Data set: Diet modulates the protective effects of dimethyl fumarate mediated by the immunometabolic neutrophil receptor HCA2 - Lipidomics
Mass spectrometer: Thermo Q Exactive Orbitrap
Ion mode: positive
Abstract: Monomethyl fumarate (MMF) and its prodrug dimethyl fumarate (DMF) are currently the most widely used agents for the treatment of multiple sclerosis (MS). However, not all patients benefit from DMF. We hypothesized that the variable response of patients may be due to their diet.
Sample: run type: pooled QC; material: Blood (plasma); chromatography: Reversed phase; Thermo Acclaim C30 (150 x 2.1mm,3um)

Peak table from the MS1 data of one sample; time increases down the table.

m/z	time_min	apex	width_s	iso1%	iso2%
937.668	18.79	1.2e5	16	-	-
547.471	18.82	2.5e6	9	39	-
519.440	18.82	2.3e6	19	41	-
1516.271	18.82	8.2e5	7	90	61
806.696	18.82	2.9e5	8	43	-
577.518	18.82	2.7e5	11	41	-
863.673	18.82	2.4e5	9	-	-
1642.319	18.82	2.2e5	9	135	-
597.486	18.82	2.1e5	13	-	-
747.650	18.82	1.3e5	7	-	-
785.605	18.84	1.5e6	8	63	31
814.690	18.84	7.3e5	11	-	-
819.645	18.84	6.2e5	12	59	-
1694.346	18.84	4.6e5	7	78	45
636.664	18.84	3.6e5	8	51	-
1543.291	18.84	2.8e5	10	69	-
1745.365	18.84	2.2e5	7	-	-
837.617	18.84	2.2e5	9	-	-
884.733	18.84	2.0e5	11	-	-
1693.336	18.84	1.8e5	7	-	-
805.702	18.84	1.6e5	8	-	-
658.645	18.84	1.6e5	8	51	-
1720.362	18.84	1.5e5	7	-	-
1669.338	18.84	1.3e5	8	135	-
1923.438	18.84	1.1e5	7	-	-
795.645	18.88	5.1e6	12	51	15
1013.697	18.88	1.5e6	8	75	42
963.681	18.88	1.4e6	12	65	27
633.578	18.88	5.8e5	10	39	12
575.502	18.88	4.6e5	10	34	-
601.517	18.88	4.5e5	10	50	-
659.593	18.88	4.2e5	15	44	-
1034.790	18.88	4.1e5	8	58	-
811.621	18.88	3.9e5	9	-	-
984.776	18.88	3.4e5	10	73	32
491.408	18.88	3.3e5	10	38	-
647.501	18.88	2.1e5	8	64	-
904.737	18.88	1.8e5	9	-	-
551.502	18.88	1.7e5	10	-	-
813.620	18.88	1.5e5	14	-	-
983.779	18.88	1.2e5	10	-	-
608.875	18.88	1.2e5	40	-	-
1066.714	18.88	1.2e5	7	-	-
1156.886	18.88	1.1e5	18	85	-
685.552	18.90	1.2e5	18	-	-
1042.787	18.90	1.1e5	12	-	-
909.693	18.90	1.1e5	12	72	-
1568.303	18.96	3.6e5	7	93	47
1595.324	18.96	1.4e5	8	-	-
685.434	18.96	1.3e5	36	-	-
837.636	18.99	2.3e6	10	55	19
599.503	18.99	1.4e6	8	42	-
799.681	18.99	9.9e5	10	53	18
1620.335	18.99	6.3e5	8	112	62
858.728	18.99	5.6e5	16	44	-
895.740	18.99	4.4e5	28	46	-
857.732	18.99	2.3e5	7	-	-
889.650	18.99	2.1e5	12	60	-
891.783	18.99	1.9e5	10	-	-
1746.378	18.99	1.7e5	14	109	-
1025.625	18.99	1.3e5	8	62	-
711.568	19.02	4.2e5	10	51	-
700.657	19.02	1.8e5	10	50	-
1697.366	19.02	1.2e5	17	-	-
936.765	19.05	2.7e5	18	65	-
941.721	19.05	2.4e5	10	-	-
869.723	19.05	1.5e5	17	53	-
1216.386	19.07	3.7e5	11	118	-
1351.372	19.10	4.0e5	9	104	73
859.678	19.10	1.1e5	20	-	-
866.722	19.13	2.1e6	24	64	-
871.677	19.13	1.7e6	24	67	-
731.615	19.13	1.6e6	10	43	12
726.659	19.13	1.4e6	10	50	13
752.675	19.13	9.7e5	11	53	16
757.630	19.13	8.5e5	13	62	16
1350.371	19.13	2.7e5	9	-	-
887.651	19.13	2.1e5	24	56	-
535.471	19.13	1.9e5	10	-	-
865.689	19.13	1.9e5	11	-	-
481.424	19.13	1.9e5	10	-	-
1772.395	19.13	1.6e5	13	127	-
689.584	19.13	1.5e5	14	58	-
1722.379	19.13	1.4e5	15	90	-
747.589	19.13	1.3e5	10	-	-
989.697	19.15	3.6e6	10	67	36
840.706	19.15	2.1e6	10	60	-
845.661	19.15	1.7e6	10	62	-
940.686	19.15	1.2e6	17	-	-
1010.791	19.15	8.3e5	10	75	30
1874.442	19.15	5.2e5	8	115	85
623.502	19.15	4.7e5	11	59	-
735.567	19.15	3.6e5	17	68	-
901.727	19.15	3.5e5	11	-	-
922.761	19.15	3.5e5	16	-	-
509.456	19.15	3.2e5	10	31	-
1009.795	19.15	3.2e5	8	-	-
1924.455	19.15	3.0e5	6	137	-
1041.712	19.15	2.7e5	10	75	-
930.752	19.15	2.6e5	13	75	44
621.487	19.15	2.4e5	11	44	-
997.798	19.15	2.2e5	11	-	-
935.708	19.15	2.1e5	15	58	-
861.636	19.15	2.0e5	10	54	-
959.780	19.15	2.0e5	23	-	-
730.613	19.15	1.9e5	13	-	-
1177.686	19.15	1.6e5	10	-	-
1798.410	19.15	1.5e5	13	82	-
854.723	19.15	1.4e5	24	76	-
1127.672	19.15	1.2e5	16	71	-
974.623	19.15	1.2e5	15	-	-
1056.814	19.15	1.2e5	21	-	-
1018.781	19.20	5.6e5	11	63	-
960.776	19.20	4.9e5	16	66	34
1023.739	19.20	3.9e5	11	82	-
1825.429	19.20	3.0e5	19	-	-
1132.886	19.20	1.7e5	22	82	36
918.659	19.20	1.4e5	11	-	-
1049.756	19.20	1.2e5	13	87	-
1044.796	19.20	1.2e5	11	92	-
798.730	19.20	1.2e5	11	-	-
892.738	19.26	4.9e6	27	66	-
897.694	19.26	4.1e6	13	64	-
913.668	19.26	5.2e5	10	66	-
687.567	19.26	1.7e5	16	-	-
864.654	19.26	1.3e5	19	-	-
572.475	19.26	1.1e5	11	-	-
939.682	19.29	2.0e6	17	-	-
941.686	19.29	5.4e5	17	33	-
778.690	19.29	4.8e5	20	53	-
783.646	19.29	4.2e5	18	59	18
917.720	19.29	3.7e5	8	-	-
1824.427	19.29	2.4e5	14	-	-
887.752	19.29	1.3e5	11	-	-
923.613	19.29	1.2e5	12	-	-
889.667	19.31	6.0e5	11	56	23
891.707	19.31	2.5e5	9	-	-
809.661	19.31	2.5e5	9	76	-
634.875	19.31	2.0e5	142	-	-
316.187	19.31	1.8e5	43	-	-
912.764	19.34	4.9e5	16	53	-
685.552	19.34	1.2e5	14	-	-
915.682	19.36	2.5e6	10	58	-
890.780	19.36	3.2e5	15	-	-
1103.670	19.36	2.2e5	17	94	-
1041.729	19.36	1.7e5	9	-	-
1020.799	19.39	2.4e6	9	77	-
597.486	19.39	2.2e6	10	40	-
877.726	19.39	1.8e6	9	53	16
1025.754	19.39	1.2e6	10	73	22
1776.424	19.39	1.2e6	9	87	61
936.776	19.39	1.0e6	8	54	-
600.505	19.39	8.8e5	9	-	-
1850.440	19.39	6.5e5	8	146	93
1800.424	19.39	6.1e5	13	139	-
880.737	19.39	5.7e5	15	47	-
969.831	19.39	2.8e5	17	67	-
961.937	19.39	2.6e5	8	-	-
1171.658	19.39	2.4e5	8	-	-
917.798	19.39	2.3e5	32	-	-
885.693	19.39	2.2e5	20	57	-
1023.812	19.39	2.2e5	9	-	-
863.651	19.39	2.1e5	24	-	-
961.723	19.39	1.8e5	9	63	-
995.845	19.39	1.6e5	6	-	-
864.763	19.39	1.5e5	10	-	-
577.572	19.39	1.2e5	11	-	-
823.510	19.39	1.2e5	11	-	-
862.746	19.39	1.1e5	16	-	-
1876.457	19.42	5.7e6	7	143	96
816.705	19.42	4.8e6	12	45	-
623.502	19.42	3.9e6	12	43	-
1826.441	19.42	3.7e6	9	121	89
986.789	19.42	3.3e6	10	56	17
847.677	19.42	2.6e6	29	63	-
1017.712	19.42	1.5e6	10	61	26
985.793	19.42	1.1e6	10	-	-
647.502	19.42	9.0e5	11	48	-
1153.685	19.42	8.5e5	10	58	-
929.742	19.42	6.7e5	24	31	-
1426.387	19.42	5.0e5	10	92	54
1774.409	19.42	4.6e5	9	134	-
1221.670	19.42	4.5e5	7	93	-
1926.472	19.42	4.1e5	7	-	-
887.727	19.42	4.1e5	7	-	-
1289.662	19.42	4.0e5	7	78	-
950.646	19.42	4.0e5	7	-	-
1821.487	19.42	3.6e5	7	116	-
956.765	19.42	3.6e5	11	76	-
804.706	19.42	3.2e5	30	-	-
903.721	19.42	2.8e5	9	-	-
974.807	19.42	2.7e5	16	-	-
1007.683	19.42	2.7e5	7	101	-
702.862	19.42	2.6e5	84	-	-
580.903	19.42	2.5e5	145	-	-
883.776	19.42	2.3e5	9	-	-
1358.654	19.42	1.6e5	7	-	-
778.764	19.42	1.3e5	8	-	-
1085.698	19.46	2.3e5	10	-	-
1903.472	19.46	2.1e5	7	-	-
662.906	19.46	1.4e5	30	-	-
808.582	19.46	1.4e5	14	-	-
1698.379	19.49	4.8e6	11	124	-
1015.714	19.49	6.5e5	13	49	-
1290.403	19.49	3.4e5	8	122	-
830.721	19.49	3.3e5	31	84	-
938.779	19.49	3.1e5	27	-	-
835.677	19.49	1.9e5	21	-	-
339.153	19.49	1.6e5	66	-	-
605.604	19.49	1.4e5	17	-	-
1672.364	19.52	4.0e6	8	122	-
787.620	19.52	3.6e6	10	47	23
1515.347	19.52	3.0e6	10	85	55
813.617	19.52	1.3e6	8	61	-
1749.398	19.52	7.1e5	13	-	-
807.716	19.52	6.8e5	13	-	-
808.710	19.52	6.1e5	10	77	-
949.594	19.52	5.9e5	10	-	-
898.763	19.52	5.7e5	21	-	-
975.607	19.52	5.2e5	10	55	-
1695.435	19.52	4.5e5	16	-	-
1570.315	19.52	4.5e5	8	-	-
1748.392	19.52	3.7e5	16	-	-
256.299	19.52	3.4e5	212	-	-
856.623	19.52	2.9e5	14	-	-
810.598	19.52	2.3e5	71	-	-
1489.331	19.56	5.2e6	9	121	55
968.768	19.56	4.1e6	10	81	-
1463.315	19.56	3.8e6	9	101	-
1622.349	19.56	3.7e6	10	123	73
493.424	19.56	3.4e6	12	28	-
761.604	19.56	3.2e6	12	63	15
1596.332	19.56	1.4e6	9	105	-
974.727	19.56	1.2e6	9	-	-
1510.262	19.56	8.2e5	9	104	-
1722.377	19.56	7.8e5	13	92	-
782.696	19.56	7.0e5	9	-	-
657.520	19.56	6.8e5	12	-	-
749.667	19.56	6.6e5	8	-	-
1618.392	19.56	5.4e5	12	81	-
830.607	19.56	3.6e5	14	61	-
370.354	19.56	3.0e5	18	-	-
604.536	19.56	2.6e5	23	-	-
852.715	19.56	2.5e5	24	-	-
566.887	19.56	2.2e5	68	-	-
759.571	19.56	2.1e5	26	-	-
866.867	19.56	1.6e5	26	-	-
836.734	19.56	1.6e5	16	-	-
439.377	19.61	1.8e6	9	39	-
577.518	19.61	1.4e6	14	-	-
369.350	19.61	6.8e5	12	-	-
711.568	19.61	5.9e5	14	50	-
706.611	19.61	2.8e5	18	-	-
1648.365	19.63	5.0e6	14	112	77
1572.334	19.63	3.7e6	10	108	61
1674.375	19.63	2.9e6	16	136	-
906.752	19.63	1.8e6	12	55	-
856.737	19.63	1.7e6	17	61	-
1541.363	19.63	1.2e6	9	108	-
861.692	19.63	7.1e5	15	45	-
1568.382	19.63	7.0e5	10	-	-
911.709	19.63	6.1e5	18	69	-
1643.410	19.63	3.9e5	12	160	91
1669.420	19.63	3.3e5	12	144	-
338.340	19.63	2.0e5	30	-	-
838.836	19.63	1.9e5	75	-	-
941.697	19.68	5.0e6	13	53	-
1700.390	19.68	4.1e6	18	104	67
1726.409	19.68	3.8e6	10	102	-
1598.349	19.68	3.1e6	10	98	57
1625.366	19.68	2.4e6	15	54	19
602.521	19.68	2.3e6	12	-	-
932.767	19.68	2.0e6	15	73	-
1776.425	19.68	1.7e6	13	109	-
924.781	19.68	1.6e6	13	-	-
839.651	19.68	1.6e6	10	71	-
962.790	19.68	1.5e6	15	57	-
904.745	19.68	1.4e6	13	42	-
1750.406	19.68	1.3e6	10	110	-
801.696	19.68	1.2e6	10	63	-
813.636	19.68	1.1e6	10	62	-
958.784	19.68	7.4e5	26	63	-
1696.443	19.68	6.6e5	15	-	-
1853.458	19.68	6.4e5	20	-	-
938.727	19.68	6.1e5	10	-	-
937.723	19.68	5.8e5	15	-	-
1721.453	19.68	5.0e5	10	86	-
1129.683	19.68	4.8e5	13	55	-
1593.394	19.68	4.2e5	10	-	-
860.739	19.68	3.9e5	21	-	-
834.727	19.68	3.8e5	15	-	-
965.797	19.68	2.1e5	17	-	-
1001.752	19.72	3.0e6	40	-	-
991.713	19.72	2.6e6	15	79	56
1828.457	19.72	1.9e6	15	133	-
1879.475	19.72	1.8e6	17	-	-
863.689	19.72	1.0e6	11	63	-
1012.805	19.72	9.9e5	15	62	-
1043.727	19.72	4.0e5	11	-	-
545.455	19.72	4.0e5	15	-	-
1017.728	19.72	3.2e5	20	-	-
963.741	19.72	2.3e5	11	-	-
547.471	19.77	4.8e6	17	36	-
1752.424	19.77	2.5e6	13	130	-
1676.390	19.77	2.2e6	17	97	48
1802.439	19.77	1.7e6	13	114	-
827.712	19.77	1.6e6	13	69	-
865.666	19.77	1.5e6	13	61	-
1748.475	19.77	4.9e5	16	-	-
430.912	19.77	2.5e5	68	-	-
784.865	19.77	2.1e5	92	-	-
573.486	19.81	5.3e6	24	40	-
891.683	19.81	2.6e6	26	-	-
878.719	19.81	1.7e6	24	-	-
913.778	19.81	4.7e5	21	-	-
1728.424	19.86	3.3e6	26	124	-
621.486	19.86	4.4e5	16	-	-
664.456	19.86	3.4e5	57	-	-
852.853	19.86	3.2e5	24	-	-
1775.502	19.90	5.5e6	11	114	76
938.789	19.90	3.9e6	13	59	25
780.706	19.90	3.4e6	13	61	-
882.753	19.90	2.9e6	13	53	-
897.864	19.90	2.0e6	11	-	-
937.793	19.90	1.9e6	13	-	-
1105.685	19.90	1.6e6	16	102	-
785.661	19.90	1.2e6	13	57	-
759.646	19.90	1.2e6	13	44	-
1173.674	19.90	1.1e6	8	-	-
1723.470	19.90	8.6e5	16	147	-
914.779	19.90	8.1e5	13	-	-
1241.661	19.90	7.8e5	11	-	-
959.682	19.90	7.8e5	13	60	64
1758.455	19.90	7.4e5	11	-	-
887.710	19.90	7.2e5	16	57	-
1664.398	19.90	7.1e5	13	-	-
571.470	19.90	7.1e5	13	47	-
897.654	19.90	6.3e5	13	-	-
888.766	19.90	5.0e5	16	-	-
687.567	19.90	4.1e5	11	-	-
987.703	19.90	3.8e5	18	-	-
509.455	19.90	3.6e5	19	-	-
1119.703	19.90	3.2e5	13	-	-
617.513	19.90	3.0e5	11	-	-
985.800	19.90	2.2e5	26	-	-
633.635	19.90	1.9e5	28	-	-
1022.815	19.94	4.4e6	13	68	-
754.691	19.94	2.3e6	13	48	13
1002.758	19.94	2.2e6	28	-	-
1749.486	19.94	1.9e6	13	-	-
649.518	19.94	1.3e6	24	49	-
1027.771	19.94	1.2e6	13	65	-
913.724	19.94	8.3e5	25	73	-
1147.664	19.94	3.7e5	21	-	-
703.620	19.94	3.7e5	11	-	-
1018.732	19.94	2.7e5	24	-	-
597.487	19.99	5.2e6	11	37	-
967.713	19.99	4.5e6	13	63	70
853.727	19.99	4.1e6	13	60	20
1778.436	19.99	3.3e6	26	109	-
1854.470	19.99	3.3e6	13	146	-
1880.488	19.99	3.2e6	11	109	93
1825.517	19.99	2.5e6	11	113	86
988.805	19.99	2.5e6	13	59	-
647.502	19.99	2.4e6	16	40	-
1799.507	19.99	2.3e6	13	130	-
806.722	19.99	2.2e6	21	72	-
1849.521	19.99	1.4e6	16	121	99
1019.729	19.99	1.3e6	13	51	33
987.810	19.99	1.1e6	16	-	-
1876.539	19.99	1.1e6	11	87	-
963.792	19.99	9.8e5	11	-	-
811.677	19.99	9.3e5	18	64	-
1773.487	19.99	8.7e5	16	127	-
1155.702	19.99	7.7e5	8	66	-
871.845	19.99	6.4e5	21	-	-
1906.503	19.99	5.6e5	18	149	95
871.668	19.99	4.8e5	21	-	-
1766.446	19.99	3.8e5	13	90	-
1080.674	19.99	3.7e5	21	-	-
1690.411	19.99	3.5e5	16	103	-
537.487	19.99	3.3e5	18	-	-
918.808	19.99	2.9e5	26	-	-
648.891	19.99	2.1e5	167	-	-
832.738	20.04	2.9e6	26	53	-
837.692	20.04	1.0e6	21	53	-
512.916	20.04	2.1e5	40	-	-
605.604	20.04	2.0e5	21	-	-
1794.464	20.08	4.7e5	16	-	-
863.709	20.12	4.8e6	12	54	19
889.725	20.12	3.4e6	9	66	-
561.487	20.12	6.6e5	15	-	-
1742.439	20.12	6.1e5	12	-	-
1858.496	20.16	1.8e6	23	-	-
1883.506	20.16	1.8e6	18	51	-
943.712	20.19	4.4e6	12	78	-
934.783	20.19	3.5e6	18	61	-
908.768	20.19	3.4e6	28	61	-
1801.520	20.19	2.8e6	10	156	-
964.807	20.19	2.2e6	10	82	35
